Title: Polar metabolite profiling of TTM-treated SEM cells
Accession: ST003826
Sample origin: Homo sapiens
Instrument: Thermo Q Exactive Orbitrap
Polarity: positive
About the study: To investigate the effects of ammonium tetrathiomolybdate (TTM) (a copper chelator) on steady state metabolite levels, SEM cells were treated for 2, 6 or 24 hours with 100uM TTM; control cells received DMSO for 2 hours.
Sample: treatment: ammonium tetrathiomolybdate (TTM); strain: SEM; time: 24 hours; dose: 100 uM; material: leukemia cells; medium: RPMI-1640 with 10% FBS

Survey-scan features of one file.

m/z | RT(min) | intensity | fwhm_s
251.047 | 2.04 | 1.0e5 | 26
414.007 | 2.04 | 8.7e4 | 8
244.191 | 2.06 | 7.4e5 | 31
250.063 | 2.06 | 2.5e5 | 27
181.170 | 2.06 | 1.5e5 | 29
242.175 | 2.06 | 1.1e5 | 17
240.160 | 2.07 | 1.2e5 | 14
224.165 | 2.07 | 9.3e4 | 9
267.180 | 2.07 | 9.3e4 | 14
302.244 | 2.09 | 3.7e5 | 24
236.048 | 2.09 | 2.3e5 | 17
216.196 | 2.09 | 1.5e5 | 22
270.218 | 2.09 | 1.1e5 | 10
166.123 | 2.09 | 1.0e5 | 44
255.171 | 2.09 | 9.9e4 | 16
285.181 | 2.11 | 1.3e5 | 23
395.996 | 2.11 | 1.2e5 | 7
225.197 | 2.11 | 1.1e5 | 8
277.238 | 2.11 | 9.8e4 | 15
795.574 | 2.11 | 9.0e4 | 9
344.228 | 2.13 | 5.7e5 | 27
388.255 | 2.13 | 4.1e5 | 30
193.144 | 2.13 | 2.4e5 | 32
207.125 | 2.13 | 2.3e5 | 112
225.160 | 2.13 | 1.6e5 | 68
223.154 | 2.13 | 1.3e5 | 28
664.459 | 2.13 | 8.6e4 | 8
212.165 | 2.15 | 1.8e5 | 38
327.202 | 2.15 | 1.4e5 | 14
330.125 | 2.15 | 1.2e5 | 14
115.076 | 2.15 | 7.9e4 | 7
266.223 | 2.17 | 2.1e5 | 16
706.683 | 2.17 | 1.9e5 | 54
240.143 | 2.17 | 1.1e5 | 24
630.620 | 2.17 | 9.9e4 | 7
305.269 | 2.17 | 9.5e4 | 29
818.605 | 2.17 | 8.9e4 | 10
300.202 | 2.19 | 5.3e5 | 21
251.176 | 2.19 | 4.3e5 | 19
283.176 | 2.19 | 4.2e5 | 20
